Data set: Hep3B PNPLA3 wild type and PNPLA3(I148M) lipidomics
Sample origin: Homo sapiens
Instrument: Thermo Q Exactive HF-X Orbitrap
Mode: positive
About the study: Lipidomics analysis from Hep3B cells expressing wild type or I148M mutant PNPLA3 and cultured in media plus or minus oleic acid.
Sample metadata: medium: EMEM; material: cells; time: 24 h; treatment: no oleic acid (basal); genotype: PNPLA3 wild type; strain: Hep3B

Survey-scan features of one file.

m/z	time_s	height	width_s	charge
1263.1403	993	9.2e5	7	1
1258.0553	993	9.0e5	5	1
965.8639	993	8.6e5	8	1
668.6549	993	7.1e5	4	1
661.5166	994	4.6e6	7	1
647.5495	994	1.5e6	13	1
1293.8777	994	8.5e5	5	1
826.6306	998	9.8e5	8	1
692.6186	998	9.6e5	7	-
697.5742	999	8.4e5	5	1
580.6027	1000	4.4e6	5	1
758.6061	1000	1.3e6	8	1
602.5849	1000	8.8e5	5	1
850.6303	1001	1.1e6	6	1
622.6132	1001	7.9e5	5	-
1318.2330	1002	7.7e6	5	1
686.5851	1002	4.4e6	6	1
612.6079	1002	3.2e6	5	1
1296.2513	1002	2.8e6	5	1
264.2685	1002	1.3e6	5	-
684.6511	1002	9.7e5	5	-
654.6413	1002	9.0e5	6	1
830.6621	1002	8.9e5	35	-
826.6683	1002	7.9e5	40	-
1302.2500	1002	7.8e5	5	1
676.6717	1002	7.6e5	6	1
707.7027	1002	6.2e5	5	-
974.7503	1003	5.9e6	5	1
706.6821	1003	1.0e6	5	1
856.6783	1003	8.0e5	17	1
996.7315	1003	6.8e5	6	1
956.7399	1003	6.2e5	5	-
808.6215	1005	2.5e6	7	1
1011.9172	1006	2.5e6	7	1
838.6312	1006	2.1e6	6	1
989.8624	1006	1.7e6	6	1
986.9146	1006	7.2e5	4	-
947.9116	1007	3.8e6	6	1
823.6666	1007	3.5e6	14	1
851.6738	1007	1.3e6	23	-
1026.9472	1007	7.4e5	6	-
707.4911	1007	6.5e5	48	-
829.6971	1008	2.3e6	6	1
810.6826	1008	1.5e6	5	1
760.6211	1009	7.5e5	8	1
727.5638	1009	7.1e5	12	-
730.6606	1009	1.1e6	158	1
860.6944	1010	1.3e6	5	1
820.7034	1010	1.1e6	5	1
838.7122	1011	4.6e6	5	1
628.5994	1011	2.2e6	5	1
650.6569	1011	1.5e6	5	1
634.6129	1012	6.9e5	6	1
666.6516	1013	6.9e6	5	1
1266.2018	1013	2.7e6	5	1
660.5692	1013	2.3e6	6	1
586.5922	1013	1.7e6	5	1
264.2685	1013	8.4e5	5	-
714.6893	1013	7.7e5	6	1
697.6615	1013	6.7e5	7	1
674.6453	1014	1.3e6	6	1
656.6342	1014	8.0e5	7	1
1076.7898	1014	6.3e5	11	1
696.6259	1015	8.3e5	6	1
671.5590	1015	7.0e5	6	-
1102.8042	1016	7.3e5	11	1
1054.2970	1017	3.8e6	6	1
828.6475	1018	1.9e6	9	1
1027.9110	1018	1.1e6	46	-
636.6289	1020	1.5e6	6	-
662.6444	1020	7.7e5	6	-
800.6497	1020	7.7e5	26	-
708.6093	1022	8.9e5	49	-
751.5638	1022	8.2e5	7	1
773.6213	1022	7.7e5	6	1
829.7104	1022	7.9e5	17	-
768.6716	1022	7.7e5	8	1
876.6466	1023	3.9e6	7	1
698.6090	1023	9.2e5	6	-
703.5686	1023	7.8e5	6	1
725.6121	1023	7.6e5	19	1
856.7348	1024	8.1e5	5	1
1624.3881	1025	9.5e5	5	1
614.6224	1025	9.2e5	5	-
654.6382	1026	1.5e6	6	1
684.6117	1026	1.4e6	83	-
1482.3011	1026	8.1e5	5	1
1460.3210	1026	6.9e5	4	1
1318.2332	1027	5.4e6	4	1
686.5850	1027	4.3e6	5	1
612.6080	1027	2.4e6	5	1
876.6850	1027	1.7e6	24	1
1296.2502	1027	1.3e6	4	1
773.6543	1027	1.0e6	5	-
863.6987	1027	9.5e5	22	1
780.6259	1027	9.5e5	5	1
706.6815	1027	8.3e5	5	-
262.2528	1027	7.9e5	5	-
802.6322	1028	3.5e6	7	-
383.3310	1028	1.0e6	5	-
745.6566	1032	6.8e6	46	-
723.6017	1032	4.8e6	127	1
729.6603	1032	2.7e6	185	-
662.6447	1034	3.0e6	5	1
684.6249	1034	2.8e6	4	-
644.6343	1034	2.7e6	5	1
727.5637	1034	2.0e6	12	1
706.6815	1034	9.1e5	5	1
722.6109	1034	7.7e5	7	-
646.6108	1034	6.7e5	5	1
624.6287	1035	2.1e6	5	1
749.6196	1035	8.7e5	7	1
844.6791	1037	7.1e6	22	1
870.6944	1037	6.7e6	16	1
776.6530	1037	2.4e6	17	-
892.6791	1037	8.3e5	34	-
650.6424	1038	1.1e6	5	1
874.6268	1038	8.1e5	5	1
698.6082	1039	1.1e6	12	-
803.6731	1039	8.5e5	13	-
214.4103	1039	7.1e5	17	-
815.7901	1040	1.9e6	14	1
815.7714	1040	1.6e6	16	1
808.9291	1040	1.6e6	7	-
822.5562	1040	1.5e6	7	-
878.6598	1040	1.5e6	5	1
777.6565	1040	1.2e6	18	1
821.7096	1040	1.0e6	13	-
797.6904	1040	1.0e6	16	1
809.9201	1040	8.3e5	8	-
973.6582	1040	8.2e5	12	1
823.5716	1040	7.7e5	9	-
984.9055	1041	5.0e6	4	1
1011.9168	1041	3.9e6	7	1
989.8611	1041	3.3e6	6	1
920.7090	1041	1.3e6	16	1
905.6706	1041	1.2e6	13	1
918.6926	1041	1.0e6	13	1
1026.9468	1041	8.7e5	7	-
947.9114	1041	5.6e6	6	1
847.6775	1041	1.4e6	19	-
703.5667	1041	1.4e6	10	-
1025.9318	1041	6.5e5	8	-
852.6846	1042	4.4e6	18	1
803.6354	1042	1.7e6	10	1
701.5479	1042	1.2e6	6	-
878.6999	1042	7.5e5	29	-
203.9212	1042	6.7e5	15	-
369.3514	1043	2.8e6	7	1
1164.8337	1043	1.8e6	7	1
696.5927	1043	1.1e6	5	1
668.6542	1043	1.1e6	6	1
834.6727	1043	6.3e5	7	2
725.6139	1044	1.0e6	19	1
704.5673	1044	8.3e5	9	1
815.8170	1045	6.8e5	6	-
680.6664	1046	3.5e6	7	-
1294.2306	1046	7.2e5	5	1
1129.3166	1047	2.7e6	5	1
1128.3149	1047	2.1e6	5	-
674.5838	1047	1.6e6	8	1
828.6461	1047	1.5e6	5	1
818.6627	1048	1.7e6	24	-
624.6277	1048	1.1e6	5	-
1283.1575	1049	7.3e6	6	1
1288.1120	1049	1.9e6	6	1
1310.1679	1049	1.8e6	6	1
1246.1621	1050	3.0e6	5	1
694.6342	1050	2.4e6	7	1
673.5740	1050	1.7e6	6	-
715.5613	1050	6.4e5	5	-
269.2262	1051	4.0e6	7	1
600.6079	1051	1.5e6	6	1
819.6665	1051	1.1e6	25	-
640.6010	1051	7.5e5	4	-
383.3307	1052	8.8e5	5	-
826.7139	1053	1.6e6	9	1
724.6596	1053	8.9e5	5	-
848.6891	1053	6.9e5	15	1
995.9105	1054	6.3e5	7	1
656.6318	1055	1.3e6	4	1
810.7178	1055	7.4e5	5	1
634.6498	1056	5.7e6	5	1
678.6878	1056	8.0e5	4	1
607.5661	1057	6.6e5	6	1
647.5588	1057	2.1e6	6	1
662.6448	1057	1.7e6	4	-
644.6344	1057	1.2e6	4	1
642.6034	1057	1.0e6	6	1
908.7903	1057	9.9e5	4	1
725.6552	1057	7.5e5	9	1
822.6736	1058	3.4e6	33	1
668.6177	1058	2.3e6	19	-
674.5779	1058	7.8e5	4	1
894.6943	1059	1.7e6	20	1
854.6596	1059	1.2e6	7	1
676.6605	1061	7.0e6	6	1
698.6425	1061	6.0e6	6	1
658.6498	1061	5.0e6	6	1
720.6978	1061	1.5e6	6	1
860.7341	1062	6.8e5	6	1
865.6890	1062	6.8e5	6	1
652.6741	1063	8.9e5	6	1
834.7198	1063	6.1e5	7	1
630.6162	1064	1.8e6	5	1
880.7601	1066	4.3e6	5	1
885.7159	1066	2.9e6	5	1
907.7718	1066	1.3e6	5	1
638.6468	1066	1.1e6	6	1
736.6458	1066	8.0e5	9	1
901.6900	1066	7.7e5	5	1
1030.8050	1068	1.2e6	11	1
710.6300	1068	6.8e5	6	1
1056.8204	1069	1.1e6	10	1
1203.3356	1072	1.8e6	5	1
1202.3350	1072	1.2e6	5	-
760.6920	1072	7.8e5	85	-
656.6280	1073	1.7e6	7	1
678.6875	1073	1.4e6	6	1
696.5928	1073	7.8e5	6	1
1322.2644	1074	7.6e6	5	1
1300.2823	1074	5.7e6	3	1
614.6236	1074	4.9e6	5	1
688.6008	1074	4.4e6	5	1
264.2684	1074	1.8e6	4	-
383.3308	1074	1.3e6	7	-
708.6977	1074	1.2e6	4	-
282.2791	1074	1.1e6	12	1
1412.9581	1074	1.1e6	6	1
1306.2783	1074	1.1e6	4	1
1284.2876	1074	9.0e5	4	1
836.7334	1074	9.0e5	7	1
577.5189	1074	7.6e5	16	1
779.7957	1074	7.5e5	5	1
856.6760	1074	7.2e5	5	1
214.4120	1074	7.0e5	8	-
602.6234	1074	6.7e5	3	1
656.6545	1074	6.4e5	5	1
829.7163	1075	6.9e6	22	1
822.7181	1075	2.1e6	5	1
709.7182	1075	8.6e5	5	1
660.6650	1075	8.2e5	5	1
862.7099	1077	1.4e6	5	1
735.5693	1079	1.8e6	6	1
271.1515	1080	1.2e6	78	-
721.5806	1080	7.6e5	6	1
217.1047	1082	7.2e5	71	-
830.6636	1085	3.6e6	7	1
676.6607	1085	1.3e6	5	1
698.6427	1085	8.9e5	5	1
658.6493	1085	8.6e5	5	1
664.6623	1087	1.4e6	6	-
995.9119	1087	1.3e6	7	1
646.6506	1088	1.2e6	6	1
1362.9447	1089	2.2e6	10	1
795.6288	1090	6.7e6	6	1
839.6652	1090	4.4e6	6	1
817.6106	1090	4.4e6	6	1
833.5847	1090	1.2e6	6	1
868.6794	1090	9.7e5	6	1
854.6998	1090	7.9e5	31	1
796.6991	1090	7.6e5	6	-
622.6501	1091	1.8e6	6	1
671.5764	1091	8.7e5	7	1
706.6139	1091	8.4e5	5	-
733.6246	1091	6.9e5	10	1
369.3516	1092	3.4e6	15	1
652.6605	1092	2.7e6	6	1
711.5689	1092	2.2e6	7	1
1438.9752	1092	1.7e6	10	1
1393.9133	1092	1.1e6	9	1
880.6764	1092	7.0e5	6	1
674.6443	1092	6.8e5	6	1
1371.9336	1094	1.7e6	11	1
1276.3537	1095	1.3e6	5	1
865.7665	1095	1.0e6	7	-
869.7189	1095	6.5e5	6	-
788.6757	1097	1.5e6	10	1
762.6602	1097	8.0e5	7	1
573.4876	1098	1.2e6	16	1
838.7490	1098	1.1e6	7	1
1419.9268	1098	1.9e6	7	1
681.5943	1098	6.8e5	13	1
1397.9491	1099	3.4e6	9	1
664.6608	1100	5.6e6	6	-
646.6499	1100	4.6e6	5	1
665.6562	1100	4.2e6	39	-
743.6165	1100	3.5e6	9	1
1464.9908	1100	2.9e6	10	1
467.4095	1100	9.6e5	6	1
794.6859	1100	8.1e5	9	1
521.4564	1100	7.9e5	9	1
708.6977	1100	7.7e5	6	1
493.4250	1101	1.2e6	7	1
383.3306	1101	6.4e5	6	-
661.6124	1101	6.3e5	5	1
722.6656	1102	3.9e6	6	1
696.6503	1102	2.9e6	6	1
727.6205	1102	1.5e6	7	1
423.3829	1102	1.3e6	6	-
717.6082	1102	1.3e6	17	1
759.5916	1102	1.1e6	8	-
313.2737	1102	7.4e5	7	-
820.7023	1102	6.7e5	7	-
495.4410	1102	6.5e5	6	-
339.2893	1102	6.3e5	14	-
712.6449	1103	5.8e6	7	1
652.6602	1103	3.2e6	5	1
785.6072	1103	1.3e6	9	-
866.7798	1104	2.8e6	6	1
871.7362	1104	1.8e6	5	-
893.7931	1104	1.2e6	6	1
940.7391	1104	8.9e5	5	1
936.8211	1104	6.1e5	5	1
1423.9637	1105	3.1e6	10	1
1445.9414	1105	1.6e6	11	1
549.4876	1105	1.3e6	13	-
1376.9605	1105	9.0e5	13	1
891.7809	1105	7.3e5	28	-
840.7644	1106	2.0e6	5	1
864.7644	1106	1.7e6	12	-
687.5711	1106	1.6e6	7	1
1032.8204	1106	9.9e5	11	-
662.6812	1106	9.3e5	5	1
551.5037	1107	7.2e5	17	1
1491.0064	1107	1.7e6	16	-
1058.8358	1108	1.7e6	8	1
605.5501	1108	7.5e5	8	1
1033.8233	1108	6.9e5	10	1
1402.9755	1109	3.3e6	8	1
520.5091	1109	8.6e5	6	1
814.6915	1110	4.7e6	6	-
840.7079	1110	3.3e6	8	1
903.6622	1110	2.3e6	5	1
887.6881	1110	2.2e6	5	1
898.7246	1110	1.7e6	25	1
1492.0096	1110	1.7e6	16	-
804.6824	1110	1.7e6	21	-
865.7084	1110	1.6e6	4	-
909.7439	1110	1.4e6	4	1
518.4931	1110	1.1e6	4	-
599.5032	1110	1.0e6	15	1
819.6464	1110	6.1e5	8	1
1449.9794	1111	1.8e6	8	1
830.6991	1111	1.3e6	23	-
776.7484	1111	1.3e6	6	1
865.7669	1111	1.2e6	12	-
696.6501	1111	1.0e6	5	-
670.6336	1111	8.8e5	5	1
868.7253	1111	8.7e5	7	-
1471.9550	1111	8.5e5	8	1
914.7851	1111	7.1e5	7	-
869.7182	1111	6.8e5	13	1
913.7462	1112	2.0e6	5	1
935.8022	1112	1.8e6	4	1
929.7199	1112	8.2e5	4	1
1351.3737	1113	2.0e6	4	1
383.3308	1113	1.5e6	4	-
838.7488	1113	9.1e5	11	-
915.7861	1113	7.3e5	8	-
1428.9907	1114	4.2e6	9	1
795.6472	1114	2.5e6	18	1
1350.3724	1114	1.4e6	4	-
888.7645	1114	1.3e6	6	1
811.6224	1114	6.9e5	21	1
367.3358	1114	6.1e5	22	-
1364.9597	1115	1.9e6	12	1
769.6315	1115	3.8e6	8	1
743.6148	1115	2.2e6	5	1
680.7035	1115	1.2e6	4	-
867.7818	1115	1.2e6	5	1
384.3253	1115	8.1e5	72	-
523.4721	1115	6.8e5	8	-
269.2264	1115	6.4e5	4	-
658.6475	1116	1.4e6	4	1
840.7632	1116	9.6e5	5	1
874.7157	1117	7.5e5	30	-
1373.9486	1118	2.0e6	12	1
1395.9274	1118	9.5e5	9	1
805.6863	1118	8.3e5	21	1
802.6939	1118	7.0e5	30	1
872.7104	1119	4.0e6	31	-
916.7392	1119	1.3e6	5	1
942.7551	1120	1.3e6	6	1
890.7790	1120	8.2e5	31	-
700.6581	1121	5.1e6	5	1
1455.0059	1121	2.0e6	9	1
722.7133	1121	2.0e6	5	1
1517.0228	1121	7.8e5	9	1
687.5730	1121	7.0e5	4	-
716.6308	1121	6.4e5	6	-
846.6952	1122	3.2e6	26	1
873.7137	1122	2.6e6	31	-
547.4722	1122	9.1e5	14	1
1399.9643	1123	6.4e6	10	1
369.3515	1123	5.3e6	11	1
1421.9420	1123	2.5e6	9	1
663.5710	1123	2.2e6	7	1
783.6466	1123	1.3e6	7	-
757.6309	1123	1.3e6	9	1
